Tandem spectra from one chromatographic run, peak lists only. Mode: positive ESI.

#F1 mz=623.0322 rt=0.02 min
331.9532|14%, 393.9719|23%, 413.9763|16%, 415.9719|15%, 455.9873|20%, 475.9940|20%, 477.9899|42%, 540.0073|98%, 558.0177|35%, 623.0321|100%

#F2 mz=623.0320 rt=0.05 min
393.9694|23%, 413.9765|15%, 415.9736|15%, 455.9867|21%, 475.9946|22%, 477.9883|39%, 540.0058|95%, 541.0070|13%, 558.0159|29%, 623.0325|100%

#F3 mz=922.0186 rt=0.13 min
301.1402|13%, 302.1365|8%, 644.0231|10%, 922.0167|100%

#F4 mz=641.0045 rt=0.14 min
327.5197|34%, 386.9705|28%, 602.0134|100%

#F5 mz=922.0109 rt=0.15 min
301.1353|10%, 621.9820|4%, 622.0390|7%, 644.0294|5%, 789.9275|6%, 922.0199|100%

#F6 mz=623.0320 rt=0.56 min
331.9543|12%, 393.9711|20%, 413.9779|14%, 415.9702|15%, 455.9871|18%, 475.9915|20%, 477.9888|34%, 540.0062|100%, 558.0165|32%, 623.0334|90%

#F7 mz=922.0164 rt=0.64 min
112.8981|5%, 301.1396|10%, 302.1335|5%, 644.0298|6%, 677.9797|7%, 789.9909|5%, 922.0222|100%

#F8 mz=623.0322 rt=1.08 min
331.9526|12%, 393.9667|22%, 413.9769|14%, 415.9708|15%, 455.9862|18%, 475.9913|20%, 477.9878|36%, 540.0067|100%, 558.0182|31%, 623.0316|93%

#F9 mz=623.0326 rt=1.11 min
393.9680|20%, 413.9768|15%, 415.9725|12%, 455.9852|22%, 475.9933|23%, 477.9897|39%, 540.0068|97%, 541.0082|11%, 558.0178|33%, 623.0321|100%

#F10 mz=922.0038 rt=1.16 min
301.1332|12%, 456.9756|5%, 789.9973|5%, 922.0152|100%

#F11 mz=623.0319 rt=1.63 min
331.9523|13%, 393.9692|24%, 413.9788|18%, 455.9875|20%, 475.9962|27%, 477.9883|40%, 540.0056|99%, 541.0139|14%, 558.0178|35%, 623.0320|100%

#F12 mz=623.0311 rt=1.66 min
393.9697|22%, 413.9749|14%, 415.9698|15%, 455.9883|19%, 475.9925|23%, 477.9892|43%, 540.0055|100%, 541.0085|9%, 558.0173|35%, 623.0336|93%

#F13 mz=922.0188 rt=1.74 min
301.1360|25%, 302.1611|6%, 485.0031|5%, 713.9478|5%, 790.0019|9%, 922.0229|100%

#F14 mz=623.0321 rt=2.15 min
331.9560|13%, 393.9698|25%, 413.9751|15%, 415.9709|14%, 455.9867|21%, 475.9949|24%, 477.9888|40%, 540.0063|99%, 558.0167|33%, 623.0331|100%

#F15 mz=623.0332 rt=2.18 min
393.9697|26%, 413.9778|14%, 415.9736|14%, 455.9861|19%, 475.9947|21%, 477.9882|40%, 540.0063|100%, 541.0093|11%, 558.0150|32%, 623.0314|90%

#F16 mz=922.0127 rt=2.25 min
149.0308|5%, 301.1031|9%, 301.1392|12%, 396.8533|4%, 734.1066|5%, 922.0085|100%

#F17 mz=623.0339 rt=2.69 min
393.9695|27%, 413.9778|16%, 415.9721|16%, 455.9846|22%, 475.9915|23%, 477.9883|43%, 540.0045|100%, 541.0089|15%, 558.0177|33%, 623.0326|97%

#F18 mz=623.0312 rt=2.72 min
331.9523|13%, 393.9703|27%, 413.9741|19%, 455.9861|24%, 475.9918|22%, 477.9875|43%, 540.0034|99%, 541.0073|13%, 558.0173|31%, 623.0328|100%

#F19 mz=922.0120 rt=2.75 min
301.0701|37%, 301.1333|6%, 302.0784|7%, 516.1494|5%, 622.0378|10%, 922.0114|100%

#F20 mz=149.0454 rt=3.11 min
133.0055|100%

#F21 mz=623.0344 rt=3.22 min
331.9539|10%, 393.9711|23%, 413.9760|13%, 415.9741|14%, 455.9881|20%, 475.9925|19%, 477.9885|38%, 540.0068|98%, 558.0175|31%, 623.0322|100%

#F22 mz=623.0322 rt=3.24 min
393.9712|25%, 413.9755|14%, 415.9702|14%, 455.9872|20%, 475.9927|24%, 477.9880|42%, 540.0049|100%, 541.0090|13%, 558.0164|38%, 623.0312|91%

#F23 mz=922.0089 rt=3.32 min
279.0847|43%, 301.1466|100%, 301.2036|43%, 644.0547|44%, 678.0082|48%

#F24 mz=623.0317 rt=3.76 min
393.9692|21%, 413.9782|12%, 415.9729|14%, 455.9861|17%, 475.9935|25%, 477.9866|44%, 540.0050|97%, 541.0093|13%, 558.0173|34%, 623.0322|100%

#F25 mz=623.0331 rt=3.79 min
393.9690|23%, 413.9763|13%, 415.9734|12%, 455.9905|21%, 475.9942|20%, 477.9892|38%, 540.0070|100%, 541.0113|14%, 558.0153|32%, 623.0308|94%

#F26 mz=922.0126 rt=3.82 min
181.0829|7%, 224.8316|6%, 301.0544|8%, 301.1376|11%, 333.1107|6%, 622.0391|6%, 649.8588|6%, 885.1197|6%, 922.0139|100%

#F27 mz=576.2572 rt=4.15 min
126.0989|2%, 209.1365|2%, 231.0452|2%, 250.1009|2%, 371.2258|2%, 389.0666|2%, 436.0420|2%, 522.2279|3%, 576.2574|100%

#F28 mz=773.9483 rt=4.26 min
208.0643|21%, 337.2506|26%, 462.2654|100%, 463.2690|30%, 464.2664|9%, 480.2749|17%, 498.2867|24%, 499.2906|8%, 516.2978|40%, 517.2996|12%

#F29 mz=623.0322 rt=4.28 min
393.9696|23%, 413.9738|13%, 415.9725|15%, 455.9863|18%, 475.9946|22%, 477.9887|40%, 540.0056|100%, 541.0076|11%, 558.0190|35%, 623.0328|95%

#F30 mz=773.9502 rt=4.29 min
208.0650|21%, 337.2508|26%, 462.2650|100%, 463.2696|30%, 464.2644|9%, 480.2764|21%, 498.2869|25%, 499.2921|8%, 516.2982|41%, 517.2996|13%

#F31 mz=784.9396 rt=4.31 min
208.0638|20%, 337.2505|23%, 462.2660|81%, 463.2689|24%, 480.2788|15%, 498.2861|19%, 516.2987|31%, 520.2716|19%, 538.2809|100%, 539.2844|28%

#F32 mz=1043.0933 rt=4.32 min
462.2673|39%, 463.2651|11%, 480.2773|16%, 498.2843|21%, 516.2983|74%, 517.3001|22%, 538.2802|100%, 539.2850|33%, 1031.5961|17%, 1032.6066|10%

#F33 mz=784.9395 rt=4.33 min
208.0640|19%, 337.2492|21%, 462.2653|85%, 463.2709|24%, 480.2749|15%, 498.2839|17%, 516.2980|30%, 520.2676|15%, 538.2796|100%, 539.2817|29%

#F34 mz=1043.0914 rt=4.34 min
462.2674|35%, 463.2666|12%, 480.2771|13%, 498.2857|21%, 516.2997|74%, 517.3026|24%, 538.2800|100%, 539.2816|29%, 540.2732|13%, 1031.5980|18%

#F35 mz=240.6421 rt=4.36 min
105.0728|12%, 126.0230|100%, 145.1016|19%, 147.1162|32%, 157.1071|17%, 173.1278|10%, 185.1344|15%, 187.1510|17%, 199.1547|11%, 201.1744|11%

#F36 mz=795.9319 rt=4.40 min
208.0653|38%, 337.2434|30%, 462.2679|82%, 463.2748|34%, 516.2947|19%, 520.2764|22%, 538.2806|100%, 539.2902|22%, 560.2631|56%, 561.2607|21%

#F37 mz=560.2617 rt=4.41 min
126.0305|3%, 211.9962|4%, 255.2099|2%, 337.2433|3%, 506.2310|2%, 524.2443|3%, 525.2570|3%, 542.2450|3%, 558.2607|4%, 560.2644|100%

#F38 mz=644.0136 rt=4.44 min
554.1093|8%, 554.2494|28%, 555.2130|8%, 560.2719|10%, 572.0464|8%, 572.2499|100%, 573.1898|10%, 573.2615|36%, 574.2109|10%, 590.2773|10%

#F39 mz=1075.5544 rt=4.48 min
395.2531|5%, 520.2674|5%, 538.2849|18%, 539.2880|11%, 540.2573|4%, 560.2651|100%, 561.2661|30%, 562.2705|10%, 1055.5699|5%, 1071.4884|5%

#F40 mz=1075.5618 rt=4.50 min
516.2982|8%, 538.2769|17%, 539.2818|15%, 560.1213|9%, 560.1907|14%, 560.2607|100%, 561.1901|7%, 561.2596|33%, 562.2550|10%, 563.2458|8%

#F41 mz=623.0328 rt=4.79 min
393.9703|26%, 413.9751|17%, 415.9692|14%, 455.9864|24%, 475.9944|24%, 477.9873|39%, 540.0058|100%, 541.0051|15%, 558.0166|37%, 623.0324|93%

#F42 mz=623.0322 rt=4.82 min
331.9534|14%, 393.9720|21%, 413.9755|15%, 455.9862|18%, 475.9921|19%, 477.9917|39%, 540.0058|100%, 541.0125|12%, 558.0189|38%, 623.0328|99%

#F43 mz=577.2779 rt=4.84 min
142.9415|16%, 147.9992|4%, 457.3284|4%, 526.2925|3%, 538.1769|2%, 538.2535|7%, 544.3079|2%, 562.3159|2%, 575.2676|5%, 577.2752|100%

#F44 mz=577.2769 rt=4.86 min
142.9418|18%, 148.0066|28%, 281.2235|8%, 455.3116|11%, 457.3284|7%, 526.2963|19%, 538.2451|9%, 544.2943|9%, 575.2684|11%, 577.2772|100%

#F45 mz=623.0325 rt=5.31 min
331.9531|15%, 393.9696|24%, 413.9742|16%, 415.9691|13%, 455.9860|21%, 475.9929|27%, 477.9889|41%, 540.0054|100%, 558.0176|36%, 623.0348|87%

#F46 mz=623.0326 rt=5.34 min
331.9510|12%, 393.9713|24%, 413.9762|16%, 455.9838|18%, 475.9941|25%, 477.9897|39%, 540.0058|100%, 541.0073|12%, 558.0161|29%, 623.0325|89%

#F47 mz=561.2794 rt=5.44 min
142.9407|100%, 148.0071|12%, 160.9492|4%, 262.8920|3%, 441.3273|7%, 442.3297|5%, 528.3030|5%, 561.2802|19%

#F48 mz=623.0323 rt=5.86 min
393.9695|23%, 413.9748|14%, 415.9703|14%, 455.9868|23%, 475.9944|21%, 477.9894|35%, 540.0068|100%, 541.0054|12%, 558.0148|28%, 623.0331|76%

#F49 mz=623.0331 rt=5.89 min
331.9541|14%, 393.9703|22%, 413.9732|14%, 415.9720|17%, 455.9847|18%, 475.9918|26%, 477.9893|38%, 540.0069|100%, 558.0148|35%, 623.0298|89%

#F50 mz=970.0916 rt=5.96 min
348.9824|6%, 349.0569|100%, 350.0648|15%, 367.0732|6%, 388.1266|4%, 390.0900|4%, 490.7117|4%, 643.8953|4%, 644.0205|26%, 645.0166|6%

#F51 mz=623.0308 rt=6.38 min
393.9691|25%, 413.9761|19%, 415.9754|15%, 455.9875|25%, 475.9894|20%, 477.9898|37%, 540.0074|100%, 541.0068|17%, 558.0186|40%, 623.0322|87%

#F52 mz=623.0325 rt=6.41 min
393.9696|19%, 413.9774|15%, 415.9683|11%, 455.9864|21%, 475.9936|20%, 477.9874|32%, 540.0031|100%, 541.0071|16%, 558.0154|30%, 623.0314|81%

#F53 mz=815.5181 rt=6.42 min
146.9818|2%, 184.0748|63%, 185.0774|4%, 186.0807|2%, 488.2620|2%, 546.3459|2%, 644.0173|2%, 815.5184|100%

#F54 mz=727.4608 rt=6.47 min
135.0048|2%, 166.0680|2%, 184.0742|7%, 200.9534|2%, 248.2086|2%, 315.9335|2%, 337.2783|2%, 542.4465|2%, 542.4813|2%, 727.4606|100%

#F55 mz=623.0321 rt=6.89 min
351.9593|9%, 393.9683|25%, 413.9764|14%, 415.9727|13%, 455.9848|27%, 475.9949|28%, 477.9872|42%, 540.0078|100%, 558.0204|38%, 623.0363|75%

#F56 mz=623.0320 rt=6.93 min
331.9519|15%, 393.9673|22%, 413.9785|18%, 415.9668|14%, 455.9884|21%, 475.9974|21%, 477.9894|38%, 540.0078|100%, 558.0220|31%, 623.0337|98%

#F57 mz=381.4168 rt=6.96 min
186.2248|5%, 188.1672|5%, 213.2295|21%, 241.2622|6%, 297.0771|5%, 364.2707|5%, 381.4149|100%

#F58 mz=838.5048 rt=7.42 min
146.9845|37%, 184.0747|100%, 597.4864|11%, 652.5911|9%, 653.5953|8%, 721.4881|8%, 776.5811|8%, 780.5640|12%, 781.4854|9%, 781.5932|13%

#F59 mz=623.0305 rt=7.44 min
331.9489|18%, 393.9673|23%, 413.9725|22%, 415.9726|15%, 455.9843|28%, 475.9917|29%, 477.9907|46%, 540.0090|100%, 558.0198|37%, 623.0335|90%

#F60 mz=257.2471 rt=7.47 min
99.0831|100%

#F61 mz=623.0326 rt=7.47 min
393.9714|32%, 413.9771|14%, 415.9756|23%, 455.9889|27%, 475.9933|24%, 477.9860|51%, 540.0083|100%, 541.0034|16%, 558.0136|38%, 623.0292|82%

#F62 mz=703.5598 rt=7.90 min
149.1386|5%, 184.0747|100%, 185.0681|5%, 226.9342|5%, 226.9568|6%, 313.2637|8%, 314.2779|6%, 339.2889|21%, 340.2780|7%, 364.2540|12%

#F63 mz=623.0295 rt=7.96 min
393.9700|24%, 415.9635|11%, 455.9873|16%, 475.9959|21%, 477.9875|34%, 478.9918|11%, 540.0070|82%, 541.0099|12%, 558.0167|24%, 623.0305|100%

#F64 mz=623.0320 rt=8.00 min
331.9523|12%, 393.9639|18%, 413.9773|16%, 415.9665|14%, 455.9885|21%, 475.9955|22%, 477.9870|42%, 540.0062|100%, 558.0189|32%, 623.0324|83%

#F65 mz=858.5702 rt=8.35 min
146.9880|18%, 184.0722|100%, 200.9553|10%, 207.9980|13%, 673.5325|17%, 674.5287|9%, 731.5021|21%, 732.5038|9%, 790.5636|16%, 856.5962|10%

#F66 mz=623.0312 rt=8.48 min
331.9487|15%, 393.9635|20%, 415.9713|21%, 455.9799|22%, 475.9926|25%, 477.9847|39%, 540.0042|100%, 540.9997|16%, 558.0155|39%, 623.0316|80%

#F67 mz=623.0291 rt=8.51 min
331.9522|14%, 393.9649|31%, 415.9669|22%, 455.9881|21%, 475.9867|21%, 477.9801|34%, 540.0051|100%, 540.9987|14%, 558.0151|37%, 623.0367|98%

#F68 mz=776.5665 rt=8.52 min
146.9826|33%, 164.0119|33%, 184.0761|100%, 200.9546|18%, 226.9538|16%, 441.2856|12%, 597.4794|33%, 721.4853|13%, 731.5004|14%, 733.5126|22%

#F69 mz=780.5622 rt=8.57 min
146.9837|19%, 184.0743|100%, 226.9447|3%, 575.4999|4%, 597.4200|4%, 597.4846|11%, 598.4840|3%, 721.4569|3%

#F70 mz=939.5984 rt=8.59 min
158.9765|1%, 184.0707|1%, 200.9512|2%, 226.9465|2%, 336.9224|1%, 661.4047|1%, 662.3917|1%, 806.5639|1%, 937.5662|3%, 939.5962|100%

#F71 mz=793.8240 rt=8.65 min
146.9860|4%, 184.0738|31%, 186.2227|10%, 397.4120|100%, 398.4144|26%, 399.4203|4%, 731.5029|3%

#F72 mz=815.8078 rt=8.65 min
184.0733|68%, 185.0761|8%, 419.3946|100%, 420.3994|28%, 421.4027|3%

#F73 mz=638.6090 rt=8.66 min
200.9353|5%, 200.9605|7%, 226.9531|5%, 283.2585|94%, 284.2680|21%, 311.2923|100%, 312.2669|6%, 312.2982|23%, 419.3900|5%, 638.6039|23%

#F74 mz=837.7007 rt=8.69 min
146.9820|7%, 158.9651|4%, 184.0728|100%, 185.0731|11%, 226.9523|27%, 441.2990|7%, 651.5110|4%, 652.5428|5%, 652.5921|6%, 835.6688|6%

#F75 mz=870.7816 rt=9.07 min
158.9661|3%, 226.9536|15%, 447.4257|100%, 448.4306|37%, 449.4330|4%

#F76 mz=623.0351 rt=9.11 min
216.9221|45%, 226.9503|45%, 331.9537|40%, 393.9661|56%, 455.9893|30%, 475.9969|35%, 477.9822|55%, 540.0123|100%, 558.0176|60%, 623.0304|71%

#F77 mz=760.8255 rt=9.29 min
158.9652|39%, 184.0739|61%, 200.9299|9%, 200.9539|25%, 216.9273|53%, 218.9200|15%, 226.9503|100%, 284.9153|9%, 352.8824|12%, 420.8850|12%

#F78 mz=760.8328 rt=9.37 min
158.9660|35%, 184.0759|45%, 200.9529|25%, 216.9179|50%, 218.9206|27%, 226.9514|100%, 294.9372|16%, 352.8889|20%, 354.8951|10%, 420.8726|9%

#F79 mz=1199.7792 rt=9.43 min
158.9586|2%, 220.1829|2%, 226.8984|2%, 226.9486|3%, 430.9126|2%, 447.9057|2%, 498.8984|2%, 790.5717|2%, 1197.7604|4%, 1199.7769|100%

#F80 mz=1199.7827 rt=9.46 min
158.9679|4%, 200.9515|3%, 226.9503|6%, 362.8751|3%, 420.8843|3%, 488.8756|3%, 556.8710|3%, 726.8052|3%, 790.5613|3%, 1199.7794|100%

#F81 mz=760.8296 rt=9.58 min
158.9658|32%, 184.0715|46%, 200.9559|11%, 216.9228|54%, 218.9211|11%, 226.9515|100%, 227.9478|10%, 294.9401|11%, 352.8727|11%, 354.8954|13%

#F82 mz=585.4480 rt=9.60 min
158.9709|13%, 176.0623|7%, 185.8904|6%, 200.9343|10%, 226.9497|16%, 243.9401|6%, 252.8626|7%, 529.3802|11%, 530.3028|5%, 585.4438|100%

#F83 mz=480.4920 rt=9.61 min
158.9694|19%, 186.2223|45%, 187.2301|9%, 216.9193|16%, 226.9529|8%, 268.2089|9%, 268.2982|100%, 269.3068|30%, 477.4801|7%, 480.4923|58%

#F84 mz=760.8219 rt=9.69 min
158.9647|14%, 184.0704|17%, 200.9541|16%, 216.9246|40%, 218.9168|14%, 226.9492|100%, 227.9545|8%, 294.9366|11%, 352.8952|17%, 354.8943|13%

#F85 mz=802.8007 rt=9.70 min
158.9639|29%, 200.9540|8%, 216.9238|14%, 226.9525|100%, 270.9697|7%, 310.9315|8%, 336.8984|7%, 362.9092|9%, 394.8905|7%, 430.9106|19%

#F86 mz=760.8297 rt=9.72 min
158.9647|18%, 184.0447|8%, 184.0753|21%, 200.9520|11%, 216.9199|51%, 218.9209|22%, 226.9495|100%, 352.9011|12%, 362.9241|8%, 420.8801|11%

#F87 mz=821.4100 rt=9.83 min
158.9671|7%, 216.9221|10%, 226.9487|14%, 270.9726|5%, 685.3205|12%, 685.4311|100%, 686.4391|57%, 687.3897|8%, 687.4483|15%, 703.4280|6%

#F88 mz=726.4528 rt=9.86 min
685.4333|100%, 686.4344|45%, 687.4426|10%

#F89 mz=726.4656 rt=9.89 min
685.2593|3%, 685.4368|100%, 686.4401|42%, 687.4420|11%

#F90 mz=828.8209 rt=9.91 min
158.9662|11%, 200.9579|10%, 216.9254|32%, 218.9215|12%, 226.9542|100%, 227.9557|9%, 352.8998|15%, 354.9012|10%, 362.9056|10%, 420.8765|16%

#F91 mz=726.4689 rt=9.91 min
226.9505|4%, 685.4380|100%, 686.4422|43%, 687.4424|11%

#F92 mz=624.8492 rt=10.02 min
158.9576|15%, 200.9570|12%, 216.9253|34%, 226.9538|43%, 477.9976|12%, 539.9969|15%, 558.0192|11%, 622.0256|100%, 623.0004|19%, 623.0389|21%

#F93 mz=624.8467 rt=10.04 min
158.9643|16%, 200.9489|7%, 216.9234|26%, 218.9148|6%, 226.9540|57%, 540.0083|14%, 540.9774|8%, 621.9236|6%, 622.0273|100%, 623.0311|27%

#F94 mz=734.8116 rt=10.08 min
158.9456|13%, 158.9701|66%, 200.9517|26%, 216.9263|8%, 226.9471|100%, 268.9341|7%, 270.9898|8%, 294.9354|9%, 362.9202|8%, 392.8659|8%

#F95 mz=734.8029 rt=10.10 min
158.9670|28%, 200.9272|5%, 200.9552|10%, 216.9240|9%, 226.9067|8%, 226.9517|100%, 227.9462|7%, 270.9754|12%, 294.9363|6%, 362.9276|10%

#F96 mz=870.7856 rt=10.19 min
158.9645|36%, 200.9479|12%, 216.9232|8%, 226.9506|100%, 270.9727|8%, 294.9345|12%, 336.9332|16%, 362.9284|31%, 396.9147|7%, 430.9047|14%

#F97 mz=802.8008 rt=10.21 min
158.9615|19%, 200.9474|10%, 216.9205|7%, 226.9517|100%, 227.9525|6%, 264.2716|5%, 294.9429|10%, 362.9183|13%, 392.8847|7%, 430.9128|9%

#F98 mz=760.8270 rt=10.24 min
158.9664|19%, 184.0741|11%, 200.9502|14%, 216.9216|55%, 218.9200|13%, 226.9529|100%, 227.9604|7%, 352.8927|7%, 362.9120|7%, 420.8885|11%

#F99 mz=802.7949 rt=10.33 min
135.0020|6%, 158.9664|29%, 200.9532|10%, 218.9227|7%, 226.9511|100%, 270.9805|5%, 294.9228|13%, 336.9395|9%, 362.8896|6%, 362.9350|13%

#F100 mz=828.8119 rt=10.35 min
158.9662|27%, 200.9560|13%, 216.9216|33%, 218.9207|18%, 226.9127|13%, 226.9504|100%, 294.9442|11%, 352.9022|13%, 420.8844|20%, 430.9061|12%

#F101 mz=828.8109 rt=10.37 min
158.9655|24%, 200.9495|10%, 216.9226|36%, 226.9487|100%, 270.9764|11%, 294.9406|10%, 352.9003|12%, 354.8876|12%, 362.9133|17%, 420.8828|13%

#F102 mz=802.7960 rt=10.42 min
135.0030|5%, 158.9636|24%, 200.9540|15%, 218.9195|7%, 226.9513|100%, 270.0001|6%, 270.9794|13%, 326.8811|5%, 362.9304|15%, 394.8974|6%

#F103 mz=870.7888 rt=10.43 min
158.9654|14%, 200.9476|5%, 216.9279|9%, 226.9518|100%, 232.0229|5%, 268.9318|4%, 294.9292|9%, 362.9291|15%, 430.9160|7%, 498.8931|8%

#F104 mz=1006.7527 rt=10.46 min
158.9648|12%, 200.9520|21%, 216.9292|10%, 226.9518|100%, 294.9356|23%, 362.9230|33%, 430.9104|24%, 472.9059|11%, 566.8873|11%, 770.8585|10%

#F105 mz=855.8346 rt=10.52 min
158.9633|32%, 200.9557|15%, 226.9504|100%, 243.9347|14%, 244.9833|7%, 294.9449|11%, 362.9090|18%, 430.9079|14%, 446.8956|7%, 731.5077|9%

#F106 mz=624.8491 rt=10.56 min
158.9657|31%, 200.9530|35%, 216.9266|25%, 226.9525|37%, 455.9974|9%, 539.9736|15%, 540.0094|13%, 621.9597|15%, 622.0261|100%, 623.0303|22%

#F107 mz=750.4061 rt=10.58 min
158.9687|8%, 226.9551|18%, 270.9786|6%, 695.3195|4%, 709.3784|100%, 710.3859|41%, 711.3760|49%, 712.3092|8%, 712.3727|23%, 750.3958|4%

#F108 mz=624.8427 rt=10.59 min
158.9662|20%, 200.9567|11%, 216.9208|20%, 218.9230|10%, 226.9503|41%, 393.9689|10%, 540.0009|13%, 621.9095|13%, 622.0269|100%, 623.0163|19%

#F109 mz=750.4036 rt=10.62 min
158.9651|6%, 200.9512|6%, 216.9268|8%, 226.9498|24%, 709.2012|6%, 709.2734|8%, 709.3793|100%, 710.3793|39%, 711.3741|44%, 712.3848|15%

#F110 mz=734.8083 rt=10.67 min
158.9236|5%, 158.9691|42%, 200.9497|11%, 226.9530|100%, 270.9407|4%, 270.9661|7%, 294.9368|6%, 328.9438|4%, 362.9132|7%, 668.5956|5%

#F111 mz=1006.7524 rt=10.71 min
158.9645|10%, 226.9202|14%, 226.9514|100%, 270.9833|7%, 294.9390|15%, 362.8682|9%, 362.9283|45%, 430.9128|24%, 498.8793|12%, 597.8303|7%

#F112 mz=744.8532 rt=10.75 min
134.9984|9%, 158.9679|28%, 200.9525|100%, 214.0202|6%, 226.9509|33%, 243.9411|8%, 269.0018|6%, 270.9828|41%, 336.9218|19%, 447.8535|6%

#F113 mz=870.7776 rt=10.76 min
120.9921|5%, 158.9666|25%, 176.0604|5%, 200.9513|9%, 226.9499|100%, 270.9741|5%, 294.9358|14%, 362.8731|4%, 362.9197|18%, 430.9160|11%

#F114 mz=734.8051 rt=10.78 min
158.9665|50%, 175.9114|6%, 200.9565|11%, 226.9489|100%, 227.9534|12%, 260.9549|7%, 270.9760|9%, 294.9429|15%, 362.9250|12%, 430.9096|9%

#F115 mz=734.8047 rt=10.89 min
120.9890|12%, 158.9669|33%, 226.8983|10%, 226.9503|100%, 227.9537|8%, 237.0503|5%, 256.9579|5%, 269.9928|5%, 294.9355|15%, 362.9259|11%

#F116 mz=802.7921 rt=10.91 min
158.9648|31%, 200.9566|21%, 226.9503|100%, 227.9594|6%, 270.9691|5%, 324.8865|5%, 326.8951|6%, 362.9146|19%, 392.8703|7%, 430.8989|9%

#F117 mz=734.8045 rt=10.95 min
158.9637|32%, 200.9569|6%, 226.9509|100%, 256.9598|6%, 270.9876|5%, 294.9400|5%, 362.9254|13%, 392.8901|5%, 394.9048|5%, 430.9023|6%

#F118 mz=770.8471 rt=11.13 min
158.9638|22%, 226.9508|100%, 227.9498|4%, 294.9389|9%, 362.9178|15%, 430.9069|5%

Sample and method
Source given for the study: animalia
MS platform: maXis
Preparation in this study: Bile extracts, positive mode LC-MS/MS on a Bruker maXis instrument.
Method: positive mode LC-MS/MS, maXis
Material: bile
Study: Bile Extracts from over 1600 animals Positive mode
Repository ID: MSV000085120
